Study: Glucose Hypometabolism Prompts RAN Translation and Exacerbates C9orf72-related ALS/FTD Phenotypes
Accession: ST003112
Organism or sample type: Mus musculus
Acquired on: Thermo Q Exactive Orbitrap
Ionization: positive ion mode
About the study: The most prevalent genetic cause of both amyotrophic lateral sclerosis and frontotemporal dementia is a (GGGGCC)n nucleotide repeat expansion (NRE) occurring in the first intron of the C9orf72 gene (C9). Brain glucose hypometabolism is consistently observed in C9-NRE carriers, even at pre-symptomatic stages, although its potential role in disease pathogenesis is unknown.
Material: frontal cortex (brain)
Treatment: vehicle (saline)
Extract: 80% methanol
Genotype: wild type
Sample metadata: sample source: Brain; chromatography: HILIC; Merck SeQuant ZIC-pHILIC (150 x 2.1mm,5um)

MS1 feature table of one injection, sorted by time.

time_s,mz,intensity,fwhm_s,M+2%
437,185.091,4.3e4,52,-
437,338.102,3.3e4,5,-
438,217.103,1.0e5,16,-
438,177.035,8.8e4,15,-
438,117.003,6.1e4,12,-
438,167.048,4.1e4,7,-
438,170.081,3.6e4,20,-
438,106.065,3.2e4,9,-
438,385.024,2.8e4,7,-
438,98.071,2.5e4,16,-
439,127.086,3.1e5,19,-
439,116.045,2.0e5,15,-
439,139.079,1.9e5,25,-
439,196.107,1.5e5,13,-
439,137.107,5.6e4,31,-
439,246.157,3.6e4,9,-
439,101.059,3.4e4,11,-
439,139.052,3.3e4,6,-
439,157.071,3.2e4,11,-
439,303.176,3.1e4,9,-
439,147.091,2.7e4,29,-
440,163.082,4.1e5,11,-
440,135.091,2.2e5,25,-
440,201.038,2.0e5,16,-
440,216.078,9.7e4,31,-
440,221.135,7.0e4,10,-
440,186.061,7.0e4,10,-
440,217.096,6.8e4,8,-
440,146.080,6.8e4,20,-
440,226.143,6.6e4,21,-
440,313.041,4.8e4,10,-
440,162.008,4.5e4,33,-
440,261.017,4.0e4,6,-
440,230.230,3.4e4,8,-
440,300.105,2.7e4,19,-
442,236.134,9.6e4,24,-
442,315.091,9.2e4,19,-
442,174.098,4.2e4,15,-
442,347.138,3.6e4,8,-
442,322.185,3.4e4,14,-
442,146.068,3.2e4,6,-
442,193.096,3.0e4,19,-
442,115.063,3.0e4,53,-
443,95.060,5.1e5,11,-
443,316.222,5.8e4,14,-
443,131.117,4.0e4,25,-
443,186.148,2.9e4,60,-
443,248.162,2.5e4,10,-
444,164.106,3.6e5,19,-
444,128.953,1.3e5,21,-
444,130.122,7.0e4,36,-
444,136.086,6.5e4,10,-
446,365.126,1.5e5,14,-
446,126.066,9.9e4,19,-
446,142.063,3.9e4,8,-
446,144.927,3.8e4,21,-
447,428.148,4.5e4,9,-
447,175.122,3.4e4,28,-
447,322.909,3.3e4,14,-
447,83.062,3.2e4,18,-
447,164.081,3.2e4,26,-
447,171.091,3.1e4,24,-
447,335.188,2.9e4,15,-
447,199.118,2.8e4,9,-
448,95.060,5.1e5,65,-
448,376.156,3.9e5,13,-
448,258.107,2.1e5,16,-
448,194.101,9.2e4,20,-
448,222.096,7.7e4,15,-
448,348.076,5.3e4,11,-
448,130.061,4.3e4,16,-
448,337.160,4.1e4,10,-
448,204.133,3.1e4,14,-
449,367.142,4.4e5,14,7
449,90.091,3.7e5,14,-
449,222.004,7.9e4,28,-
449,144.080,5.4e4,20,-
449,246.078,5.2e4,13,-
449,208.063,3.4e4,11,-
449,127.061,3.1e4,24,-
449,115.122,2.7e4,45,-
449,138.102,2.6e4,14,-
451,398.137,2.0e5,11,-
451,249.060,6.6e4,13,-
451,153.076,4.6e4,19,-
451,509.158,4.4e4,8,-
451,199.079,4.4e4,9,-
451,307.100,2.5e4,11,-
452,158.080,1.5e5,14,-
452,282.047,1.3e5,11,-
452,245.089,1.1e5,13,-
452,218.174,9.5e4,10,-
452,146.059,7.5e4,14,-
452,288.055,3.8e4,11,-
452,370.046,3.2e4,9,-
452,100.039,2.5e4,28,-
453,188.127,2.3e5,15,-
453,194.021,1.3e5,10,-
453,357.150,8.6e4,14,-
453,204.086,8.3e4,44,-
453,270.147,7.3e4,18,-
453,455.178,7.2e4,9,-
453,191.084,6.7e4,13,-
453,113.047,5.5e4,13,-
453,314.206,5.1e4,18,-
453,348.065,4.7e4,13,-
453,117.065,4.6e4,25,-
453,118.065,4.1e4,19,-
453,329.128,3.6e4,10,-
453,268.164,2.6e4,8,-
454,104.052,3.5e5,11,-
454,102.055,1.2e5,75,-
454,151.057,1.0e5,13,-
454,88.112,8.5e4,28,-
454,125.107,6.0e4,35,-
454,151.055,5.3e4,13,-
454,159.091,5.0e4,18,-
454,340.144,4.5e4,6,-
454,146.018,4.3e4,23,-
454,308.085,3.0e4,6,-
454,173.164,2.7e4,23,-
456,224.112,1.1e5,15,-
456,175.107,5.2e4,14,-
456,97.039,3.4e4,13,-
456,140.081,3.3e4,27,-
456,79.989,2.7e4,16,-
457,283.139,2.0e5,11,-
457,371.149,1.9e5,22,-
457,189.123,8.0e4,13,-
457,176.091,4.4e4,34,-
457,167.117,2.6e4,20,-
458,448.188,3.0e5,9,-
458,199.038,6.9e4,33,-
458,165.102,4.1e4,42,-
458,153.065,3.8e4,30,-
458,173.078,2.9e4,27,-
459,178.107,2.6e5,12,-
459,203.102,1.1e5,12,-
459,108.068,6.9e4,35,-
459,262.175,5.6e4,12,-
459,160.107,4.1e4,16,-
459,152.081,3.4e4,16,-
459,126.074,2.8e4,11,-
459,265.137,2.5e4,6,-
461,129.102,1.8e5,12,-
461,196.096,1.0e5,14,-
461,201.123,5.4e4,25,-
461,84.057,4.3e4,26,-
461,208.074,3.9e4,28,-
461,248.163,2.5e4,10,-
462,148.060,2.4e5,12,-
462,168.065,1.5e5,16,-
462,150.077,1.1e5,6,-
462,211.111,1.0e5,27,-
462,318.162,5.4e4,16,-
462,186.075,5.3e4,14,-
462,158.164,3.9e4,50,-
462,119.081,3.3e4,11,-
462,246.060,3.3e4,17,-
463,288.202,2.5e5,15,-
463,438.172,2.2e5,17,-
463,227.103,9.4e4,11,-
463,181.096,8.8e4,22,-
463,309.136,7.3e4,22,-
463,205.086,7.1e4,11,-
463,165.113,6.9e4,57,-
463,195.112,6.6e4,12,-
463,122.059,6.0e4,21,-
463,329.620,5.6e4,13,-
463,219.079,4.2e4,6,-
463,227.113,3.9e4,7,-
463,217.153,3.5e4,15,-
463,251.184,3.5e4,13,-
463,575.245,3.2e4,15,-
464,349.167,4.2e5,17,-
464,198.123,3.4e5,11,-
464,326.125,1.8e5,11,-
464,416.190,1.4e5,15,-
464,148.042,1.2e5,18,-
464,145.076,1.0e5,15,-
464,172.115,9.5e4,82,-
464,208.132,7.2e4,45,-
464,278.192,6.7e4,10,-
464,206.991,6.1e4,51,-
464,145.079,5.9e4,10,-
464,112.039,4.6e4,6,-
464,187.180,4.1e4,11,-
464,289.135,3.4e4,20,-
464,212.113,3.2e4,7,-
464,283.115,2.8e4,18,-
466,112.086,3.3e5,74,-
466,151.096,1.8e5,97,-
466,134.068,1.7e5,12,-
466,635.277,9.2e4,10,-
466,428.173,9.0e4,10,-
466,261.180,8.4e4,18,-
466,154.133,7.1e4,12,-
466,173.091,5.9e4,60,-
466,375.208,4.5e4,15,-
466,175.086,3.5e4,27,-
466,216.088,3.2e4,10,-
467,73.039,3.3e5,10,-
467,146.068,3.1e5,12,-
467,150.077,1.4e5,13,-
467,162.098,1.3e5,10,-
467,180.101,7.9e4,35,-
467,264.153,7.7e4,12,-
467,153.102,6.9e4,28,-
467,407.183,6.6e4,12,-
467,210.111,5.7e4,34,-
467,613.295,5.2e4,10,-
467,207.158,4.4e4,36,-
467,289.205,4.0e4,11,-
467,258.216,3.3e4,16,-
468,167.053,3.4e5,18,-
468,303.071,2.4e5,21,-
468,224.077,2.3e5,18,-
468,84.063,2.1e5,124,-
468,507.167,1.5e5,13,-
468,244.056,1.4e5,18,-
468,334.181,1.2e5,10,-
468,157.071,1.1e5,11,-
468,188.077,9.5e4,15,-
468,284.159,8.0e4,29,-
468,144.138,7.8e4,71,-
468,817.390,6.6e4,9,-
468,230.139,4.8e4,36,-
468,318.136,4.8e4,7,-
468,143.117,4.6e4,34,-
468,304.174,4.5e4,59,-
468,515.163,4.1e4,6,-
468,216.160,4.1e4,18,-
468,234.169,4.1e4,13,-
469,144.101,1.5e5,13,-
469,84.080,8.2e4,21,-
469,839.373,6.7e4,10,-
469,174.112,6.6e4,18,-
469,513.184,6.0e4,16,-
469,344.158,4.7e4,15,-
469,266.149,4.0e4,11,-
469,276.125,3.4e4,8,-
469,362.084,2.9e4,6,-
470,148.133,1.0e5,32,-
470,287.093,7.0e4,21,-
470,461.192,5.5e4,7,-
470,227.111,5.1e4,26,-
470,193.143,4.8e4,22,-
470,239.138,4.7e4,45,-
470,491.190,4.4e4,15,-
472,155.081,1.8e5,18,-
472,251.137,7.9e4,10,-
472,129.065,6.8e4,39,-
472,227.064,5.2e4,11,-
472,261.143,4.9e4,8,-
472,120.055,4.7e4,33,-
472,157.133,4.3e4,65,-
472,230.230,3.1e4,22,-
472,142.041,3.0e4,19,-
473,257.095,4.6e5,12,-
473,235.114,2.2e5,12,-
473,601.331,5.5e4,18,-
473,227.060,3.9e4,16,-
473,273.069,3.6e4,8,-
473,392.285,3.5e4,20,-
473,97.039,3.5e4,19,-
473,167.117,3.0e4,14,-
474,213.122,2.8e5,45,-
474,113.107,1.3e5,19,-
474,112.050,1.1e5,17,-
474,269.123,9.9e4,13,-
474,249.067,3.7e4,8,-
474,159.076,2.7e4,18,-
475,166.107,1.3e5,13,-
475,192.122,9.0e4,11,-
475,100.112,9.0e4,85,-
475,339.131,8.6e4,7,-
475,216.122,7.2e4,13,-
475,99.055,6.5e4,25,-
475,189.035,5.8e4,12,-
475,252.143,5.6e4,24,-
475,170.117,5.2e4,17,-
475,128.081,5.2e4,40,-
475,257.073,3.8e4,5,-
476,635.195,5.6e4,8,-
476,305.161,5.1e4,7,-
476,235.912,4.7e4,17,-
476,400.242,4.3e4,30,-
476,271.139,4.2e4,12,-
476,385.074,4.2e4,11,-
476,246.094,3.9e4,10,-
476,208.074,3.4e4,28,-
476,213.130,3.2e4,18,-
476,89.071,3.1e4,12,-
476,196.080,2.8e4,8,-
476,188.091,2.7e4,11,-
478,244.078,1.5e5,16,-
478,228.096,1.1e5,7,-
478,117.102,9.5e4,35,-
478,135.002,6.6e4,14,-
478,269.106,5.3e4,20,-
478,186.098,5.1e4,13,-
478,156.057,3.8e4,13,-
478,201.086,3.2e4,12,-
478,79.989,2.6e4,13,-
479,132.076,4.7e5,47,-
479,134.117,3.0e5,18,-
479,152.070,3.0e5,12,-
479,217.117,2.7e5,12,-
479,215.138,2.5e5,12,-
479,103.086,1.4e5,65,-
479,203.125,6.7e4,14,-
479,131.081,5.8e4,65,-
479,233.914,4.6e4,17,-
479,172.132,4.6e4,62,-
479,214.126,4.5e4,40,-
479,290.268,3.2e4,25,-
479,684.200,2.7e4,20,-
480,126.054,2.5e5,218,-
480,190.107,1.3e5,48,-
480,141.102,7.5e4,28,-
480,99.080,2.8e4,8,-
481,151.075,2.4e5,18,13
481,245.148,5.7e4,14,-
481,127.050,5.4e4,13,-
481,510.175,3.6e4,6,-
481,257.148,3.5e4,25,-
481,241.129,3.3e4,12,-
481,214.098,2.5e4,28,-
481,202.143,2.5e4,14,-
481,149.059,2.5e4,8,-
482,104.107,4.1e5,5,-
482,116.065,2.9e5,11,-
482,287.116,1.8e5,11,-
482,214.090,1.3e5,80,-
482,116.062,8.6e4,13,-
482,275.159,4.4e4,14,-
482,106.086,3.9e4,18,-
482,233.112,3.2e4,10,-
482,228.195,3.0e4,30,-
482,145.133,2.8e4,25,-
482,115.050,2.7e4,61,-
482,184.107,2.5e4,16,-
484,166.072,1.4e5,22,-
484,119.083,9.3e4,11,-
484,276.065,4.9e4,11,-
484,156.101,4.5e4,17,-
484,220.070,3.9e4,10,-
484,503.213,2.7e4,8,-
485,90.055,2.1e5,126,-
485,443.182,1.7e5,12,-
485,168.122,8.5e4,86,-
485,270.143,7.0e4,31,-
485,194.084,5.8e4,18,-
485,194.047,5.6e4,16,-
485,119.015,4.9e4,7,-
485,610.181,4.1e4,28,-
485,286.103,3.3e4,12,-
485,133.079,3.1e4,18,-
486,219.018,1.6e5,12,-
486,421.200,1.5e5,12,-
486,299.131,1.3e5,11,-
486,118.089,1.2e5,11,-
486,128.070,8.4e4,97,-
486,139.086,6.9e4,23,-
486,283.144,5.9e4,10,-
486,267.133,5.5e4,11,-
486,157.075,5.3e4,16,-
486,162.049,5.2e4,12,-
486,119.060,3.6e4,24,-
487,94.065,4.2e5,17,-
487,163.053,1.7e5,27,-
487,302.206,1.4e5,13,-
487,397.254,4.3e4,12,-
487,188.053,4.2e4,18,-
487,359.126,3.6e4,10,-
487,287.026,3.6e4,13,-
487,362.158,3.2e4,8,-
487,285.094,3.0e4,16,-
487,337.159,2.8e4,6,-
487,186.087,2.6e4,5,-
488,300.114,3.6e5,14,-
488,231.133,2.7e5,8,-
488,327.157,2.7e5,11,-
488,217.154,2.5e5,11,-
488,161.107,1.8e5,25,-
488,249.071,1.4e5,16,-
488,582.208,1.4e5,11,-
488,205.117,1.3e5,12,-
488,245.160,1.0e5,12,-
488,307.083,1.0e5,16,-
488,364.133,9.9e4,12,-
488,168.076,9.1e4,16,-
488,575.246,8.9e4,11,-
488,375.103,8.7e4,13,-
488,510.205,8.2e4,11,-
488,255.064,8.0e4,11,-
488,221.016,7.6e4,12,-
488,399.160,7.4e4,13,-
488,248.134,6.6e4,12,-
488,114.055,6.1e4,40,-
